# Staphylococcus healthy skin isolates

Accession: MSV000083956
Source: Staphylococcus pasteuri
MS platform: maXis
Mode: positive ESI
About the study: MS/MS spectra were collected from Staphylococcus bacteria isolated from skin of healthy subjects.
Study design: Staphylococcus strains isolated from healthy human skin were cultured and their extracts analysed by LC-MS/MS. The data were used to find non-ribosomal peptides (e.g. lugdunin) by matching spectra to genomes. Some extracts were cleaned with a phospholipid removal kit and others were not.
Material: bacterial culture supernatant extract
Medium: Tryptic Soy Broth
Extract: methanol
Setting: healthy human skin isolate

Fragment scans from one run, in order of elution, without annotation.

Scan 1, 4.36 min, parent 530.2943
86.093	65
116.068	243
146.050	52
181.094	92
200.076	171
201.063	54
215.131	113
219.127	57
229.154	1000
230.128	72
230.158	106
244.126	82
251.149	51
271.143	102
274.154	56
280.202	64
288.077	82
294.162	50
299.134	596
300.105	76
300.138	141
301.128	71
302.152	53
306.173	71
308.122	62
326.207	86
331.179	68
371.213	71
383.229	91
399.202	59
428.142	51
463.285	50
473.280	52
492.232	57
528.262	65
530.291	483

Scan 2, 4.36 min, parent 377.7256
101.072	266
120.081	145
170.134	195
174.126	445
188.143	586
201.121	273
205.027	234
208.105	137
209.156	94
220.145	207
232.158	152
241.066	242
244.076	148
244.126	1000
245.124	195
249.079	109
260.126	203
263.126	180
279.029	277
287.202	180
295.210	109
301.203	168
315.200	246
316.210	258
331.199	148
357.208	145
358.205	211
376.147	160

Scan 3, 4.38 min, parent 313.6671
94.882	68
95.049	100
101.102	67
116.040	64
116.069	1000
166.115	46
183.151	131
188.048	89
191.147	33
194.122	83
201.113	53
205.078	100
206.059	243
210.125	94
210.183	71
213.142	56
217.083	69
221.112	44
230.059	88
231.084	96
231.119	56
232.136	74
241.190	64
273.083	60
273.135	561
274.100	57
274.139	114
275.138	58
280.199	100
287.001	92
291.143	72
294.130	90
301.127	643
302.091	78
302.123	151
312.146	67

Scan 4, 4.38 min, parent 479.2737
118.083	185
133.093	141
147.099	238
171.148	138
183.147	160
204.141	241
213.083	176
215.136	154
217.133	169
229.156	1000
231.167	157
243.238	163
245.125	276
251.077	213
257.111	210
259.897	138
260.064	229
286.169	207
303.163	154
304.204	194
313.166	201
320.151	172
331.194	219
332.202	172
337.149	125
350.153	135
383.229	298
384.192	219
399.187	144
399.215	129
404.179	163
436.344	194
440.257	144
453.292	141
461.239	235
477.247	342

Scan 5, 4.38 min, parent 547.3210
86.100	44
116.071	45
120.088	39
147.074	39
147.097	55
167.081	36
184.080	42
185.127	46
195.110	81
196.123	43
227.071	47
229.155	47
239.205	201
245.111	1000
246.117	76
247.045	40
247.113	43
249.142	55
255.115	60
267.203	124
274.089	37
274.161	39
299.079	38
304.165	37
342.133	50
342.172	82
343.088	41
374.187	37
397.178	46
402.224	39
417.217	49
417.244	52
421.292	44
441.250	39
455.265	81
472.292	88

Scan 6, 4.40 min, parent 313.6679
95.077	39
116.035	42
116.070	1000
117.074	63
163.061	23
166.117	30
183.147	151
188.037	42
188.053	35
194.088	27
202.093	25
205.060	21
206.057	66
211.147	122
213.150	27
217.129	43
225.122	36
231.090	36
231.123	121
232.128	25
239.137	26
245.063	46
271.101	31
271.993	31
273.093	50
273.133	670
274.135	124
286.178	30
295.118	44
301.132	440
302.131	65
304.234	45
312.122	21

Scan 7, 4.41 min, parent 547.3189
116.075	126
147.075	66
165.947	72
179.138	88
181.043	76
187.109	80
189.061	90
191.081	64
202.054	70
209.097	81
211.143	159
222.115	90
229.155	233
230.113	142
239.218	101
243.112	89
245.059	98
245.112	1000
246.113	77
261.101	65
281.138	61
298.019	60
326.201	65
331.182	64
337.214	68
364.260	62
366.241	64
376.188	88
387.125	77
400.195	99
427.270	89
429.194	105
456.274	72
474.230	66
505.234	73
545.288	70

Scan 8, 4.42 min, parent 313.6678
86.100	45
109.065	69
115.091	58
116.070	1000
117.079	89
120.040	62
120.082	56
132.098	63
157.130	68
183.145	142
187.104	78
188.025	82
189.056	61
194.063	85
195.117	52
197.125	101
200.158	60
211.119	40
211.143	99
212.147	30
231.121	101
248.046	42
256.130	88
271.253	26
273.095	56
273.136	270
274.136	61
283.054	47
283.110	30
285.183	47
295.221	54
297.243	55
301.080	45
301.129	427
302.131	30
312.106	50

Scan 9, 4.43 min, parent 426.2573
116.074	146
148.045	122
175.036	182
202.148	149
211.149	143
214.162	134
215.138	1000
216.138	236
222.105	149
230.142	128
233.127	122
235.132	182
241.091	137
243.100	104
244.120	128
245.116	158
253.227	164
259.110	233
271.172	278
274.133	146
275.175	209
280.130	158
295.163	385
301.187	96
309.178	215
310.185	96
313.169	137
314.177	87
338.144	87
352.219	104
379.295	113
383.243	128
384.086	140
390.147	134
397.023	185
410.212	116

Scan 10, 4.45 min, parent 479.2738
86.097	61
105.037	76
183.151	216
188.140	104
211.149	76
217.126	229
222.133	90
223.155	79
229.110	110
229.155	1000
230.159	192
237.125	203
239.148	85
244.133	141
245.120	78
258.091	114
259.145	59
285.186	93
286.178	176
302.236	85
303.207	361
304.217	97
313.106	83
331.202	261
337.175	65
343.197	75
362.099	104
374.141	62
383.196	92
383.234	265
384.196	97
399.199	345
400.150	69
428.261	135
461.123	65
476.259	69

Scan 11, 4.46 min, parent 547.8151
84.049	20
101.070	55
195.111	31
208.107	20
217.128	37
229.154	39
230.155	33
239.117	25
239.210	54
245.112	1000
246.114	135
247.116	51
267.200	53
342.177	147
356.158	21
373.171	35
427.269	45
455.264	81
456.252	23
472.268	23
486.244	24

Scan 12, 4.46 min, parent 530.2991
105.057	171
116.074	128
118.088	136
120.079	143
133.060	111
139.116	206
178.135	201
189.100	158
211.135	126
215.134	121
215.146	136
229.088	181
229.120	168
229.152	1000
230.116	166
231.168	121
235.118	126
240.065	123
243.150	131
246.145	151
253.083	116
268.088	156
284.111	148
302.137	188
303.148	181
326.213	133
331.014	136
341.113	178
363.116	118
376.170	128
399.203	214
423.142	123
452.153	143
520.736	168
528.207	171
530.299	327

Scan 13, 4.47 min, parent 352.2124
95.088	268
116.069	317
127.095	401
193.090	909
195.033	366
199.070	92
218.125	430
230.155	437
239.157	366
260.127	352
263.165	528
264.165	324
265.182	310
271.102	324
279.177	310
283.041	268
291.187	366
305.170	85
306.179	261
306.216	1000
307.201	303
308.195	204
318.256	289
321.073	211
331.202	373
335.174	239
347.874	317
349.023	296
349.152	345
349.200	331

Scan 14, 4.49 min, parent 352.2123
106.050	295
110.061	504
114.055	295
116.049	318
142.954	287
154.058	287
156.048	263
165.090	372
166.098	426
167.037	496
176.077	318
183.147	519
193.101	465
198.074	659
202.086	318
207.089	419
208.107	217
217.126	256
238.103	310
254.121	1000
263.164	667
265.074	372
278.208	333
288.164	434
288.198	388
291.199	279
299.209	233
304.142	302
306.180	326
306.204	837
307.114	233
307.213	488
323.122	426
329.080	372
346.194	279
350.253	318

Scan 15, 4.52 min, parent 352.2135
93.028	92
114.061	130
202.965	124
219.156	83
239.148	31
255.171	124
263.130	110
289.071	85
291.193	61
306.208	303
307.685	85
323.079	61
325.089	79
334.128	108
350.110	54
352.209	1000

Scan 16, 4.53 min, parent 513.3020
100.078	225
120.076	170
170.119	167
171.139	173
174.124	370
199.107	145
199.146	145
211.136	201
213.088	259
214.134	139
215.144	145
221.121	117
223.109	164
229.156	250
231.116	173
240.097	194
245.110	1000
255.176	176
263.123	139
273.153	133
283.149	170
294.116	142
295.159	231
301.194	136
340.136	133
342.179	423
344.069	148
358.215	198
406.226	179
417.203	154
427.260	136
455.272	330
456.268	154
465.326	136
487.268	241
510.236	194

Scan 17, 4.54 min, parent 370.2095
86.097	62
132.099	101
133.109	38
157.096	33
158.064	27
160.053	88
166.121	33
178.063	110
183.107	24
183.145	86
188.046	37
192.101	36
206.056	167
207.052	28
211.138	63
212.134	25
218.071	26
221.101	36
228.256	33
229.152	853
230.150	77
256.134	25
273.132	1000
274.138	52
276.125	26
277.172	29
280.161	28
301.130	603
302.080	28
302.136	62
308.025	35
325.080	25
325.212	67
326.115	24
352.194	29
355.246	32

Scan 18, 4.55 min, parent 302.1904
120.045	174
120.086	168
130.055	293
170.055	101
174.105	155
191.074	158
194.120	161
206.053	47
250.770	114
256.140	98
256.193	83
279.064	163
302.189	1000

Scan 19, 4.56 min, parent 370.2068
87.101	186
101.048	140
118.034	133
129.051	163
132.103	130
134.942	140
147.082	112
160.063	112
172.096	149
173.079	151
183.149	270
188.018	126
200.137	105
203.017	146
206.054	195
207.065	95
212.144	109
215.117	86
229.150	1000
230.159	416
231.155	165
237.897	119
255.124	140
256.115	98
257.050	107
273.131	972
274.107	119
274.136	228
275.059	109
285.121	95
301.131	523
302.135	149
307.931	121
308.086	91
322.079	88
341.146	109

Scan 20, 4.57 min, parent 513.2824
89.060	198
180.105	173
199.135	149
201.131	146
217.132	171
227.093	114
228.153	228
229.145	664
238.115	157
239.175	127
245.118	1000
256.107	106
259.136	138
259.182	100
262.151	108
265.003	117
265.093	119
281.141	192
295.135	173
295.244	122
301.105	103
301.189	114
315.137	160
346.110	144
375.203	122
383.230	146
394.223	168
396.009	173
396.116	106
409.158	203
427.269	127
453.143	135
454.105	217
483.284	111
510.277	117
511.250	106

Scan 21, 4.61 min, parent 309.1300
127.100	69
149.072	51
156.101	63
161.055	120
175.131	67
182.082	89
187.099	85
207.155	48
229.152	34
236.045	102
237.052	56
237.103	61
263.154	53
275.043	31
291.156	42
293.218	76
307.207	146
309.129	1000

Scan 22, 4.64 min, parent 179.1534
81.072	145
121.056	111
154.940	82
156.074	106
179.150	1000

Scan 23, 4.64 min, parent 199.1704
98.053	533
121.073	413
121.105	674
123.114	609
125.120	620
154.144	391
170.134	1000
181.115	522

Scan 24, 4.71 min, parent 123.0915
122.574	42
122.975	42
123.037	242
123.093	1000

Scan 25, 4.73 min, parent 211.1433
86.097	71
98.054	65
145.992	53
149.060	69
170.011	36
211.140	1000

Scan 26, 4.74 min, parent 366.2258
116.070	107
138.054	142
155.062	144
156.068	235
162.084	128
175.056	131
183.107	198
206.130	102
208.108	128
211.177	131
215.105	80
230.018	99
235.061	131
244.093	107
253.171	102
254.108	184
259.995	102
268.118	257
268.145	131
277.182	102
302.931	115
305.187	88
305.226	142
320.213	107
321.100	198
323.225	177
327.020	118
344.100	80
366.225	1000

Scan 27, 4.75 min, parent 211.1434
86.094	69
106.035	74
109.095	78
155.135	63
155.155	50
165.095	54
168.127	48
183.147	167
184.125	51
203.259	29
211.141	1000

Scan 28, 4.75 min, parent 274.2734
165.134	412
197.193	1000
203.183	557
213.127	402
233.122	340
256.255	536
266.084	196

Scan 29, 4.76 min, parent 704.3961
103.034	320
159.096	178
161.018	235
171.151	289
188.108	191
188.141	231
190.881	182
211.150	173
229.154	169
233.123	769
234.127	182
235.115	320
244.119	227
261.125	293
263.147	187
278.918	209
279.145	244
301.064	293
301.224	1000
326.101	267
329.134	187
329.217	551
330.224	209
331.126	320
350.204	218
360.194	289
365.217	280
376.185	542
377.186	471
426.268	173
431.174	209
433.223	187
459.204	173
471.265	284
495.125	249
702.461	262

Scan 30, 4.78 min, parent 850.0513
127.064	85
173.983	58
175.990	72
227.115	60
227.905	80
230.138	58
230.924	84
248.908	109
251.924	85
254.969	61
267.071	62
287.970	67
298.944	64
306.113	71
324.930	72
337.154	60
356.071	70
356.223	61
359.951	86
412.323	75
428.224	75
451.945	77
461.996	72
501.041	60
515.958	61
543.953	63
644.169	59
651.374	67
676.007	114
676.991	132
763.134	63
808.002	1000
809.009	231
809.985	69
827.449	59
850.049	544

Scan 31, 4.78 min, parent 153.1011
100.856	345
109.073	247
135.092	285
153.100	1000

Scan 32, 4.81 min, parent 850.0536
101.069	72
153.983	57
164.960	103
173.996	75
174.129	71
175.080	64
216.955	67
248.910	59
254.965	98
260.101	56
282.117	51
295.963	56
299.924	107
319.932	114
328.958	64
341.788	64
348.964	55
401.186	55
411.942	63
432.958	79
451.968	62
452.947	57
453.047	51
525.931	71
532.307	72
534.981	60
563.967	109
655.979	90
675.961	122
690.335	59
807.807	52
807.904	122
807.998	1000
809.010	103
810.006	96
850.062	364

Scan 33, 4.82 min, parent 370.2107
119.022	42
120.079	27
132.104	46
133.097	34
153.067	62
163.064	42
166.080	31
168.153	34
183.148	41
188.012	49
188.040	78
211.142	83
212.146	27
217.077	45
229.153	1000
230.160	179
231.119	104
239.094	44
239.210	42
253.124	40
254.106	34
273.090	53
273.135	345
274.133	42
276.102	30
279.223	39
281.070	46
301.097	70
301.130	140
302.131	73
305.065	38
311.109	34
337.094	31
364.133	44
368.058	34
368.195	56

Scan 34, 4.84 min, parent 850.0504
155.976	68
156.064	82
197.123	78
215.181	90
227.106	115
229.155	199
232.906	66
238.151	71
247.932	88
321.924	66
326.146	68
328.964	72
339.949	72
342.187	60
360.189	60
383.032	110
402.929	66
432.939	70
471.948	90
523.948	82
543.369	66
543.965	66
544.972	66
563.896	90
563.968	72
635.958	64
675.982	337
695.993	63
696.911	70
741.399	83
807.811	133
808.006	1000
808.996	258
809.942	62
811.016	70
850.045	302

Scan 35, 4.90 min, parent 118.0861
76.929	124
118.086	1000

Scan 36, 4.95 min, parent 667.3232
133.086	25
195.056	41
213.063	32
244.103	21
264.114	399
265.105	78
292.029	35
292.107	1000
293.108	215
294.114	36
373.064	22
413.230	21
439.181	22

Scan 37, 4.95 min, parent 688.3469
116.058	47
118.062	37
183.115	76
183.148	281
184.148	63
211.094	41
211.141	488
212.147	67
226.119	39
229.154	116
230.144	37
232.155	54
246.118	52
250.058	237
264.119	39
268.070	534
326.128	91
326.205	1000
327.210	206
335.150	970
335.219	72
336.150	167
337.157	41
363.145	515
364.144	131
376.002	40
378.028	45
433.159	73
460.047	40
460.195	125
461.186	41
492.211	48
499.261	39
573.271	344
574.274	142
688.350	164

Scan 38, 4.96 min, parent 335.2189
84.963	201
140.908	107
143.118	195
229.158	172
244.129	159
248.103	130
249.075	110
262.154	120
264.103	36
268.072	224
268.164	175
277.175	146
281.175	201
289.132	42
303.120	133
313.051	136
327.179	136
331.120	244
331.213	143
335.220	1000

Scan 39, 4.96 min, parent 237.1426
149.023	116
233.105	121
237.143	1000

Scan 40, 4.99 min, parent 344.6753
85.062	188
99.990	122
103.055	255
116.035	48
116.069	1000
163.078	155
201.854	192
202.105	170
211.143	181
214.116	214
217.117	136
223.101	210
223.185	59
245.084	151
250.987	376
251.114	159
271.212	136
299.221	240
301.101	144
325.143	129
326.035	70
329.054	136
335.142	225
336.134	92
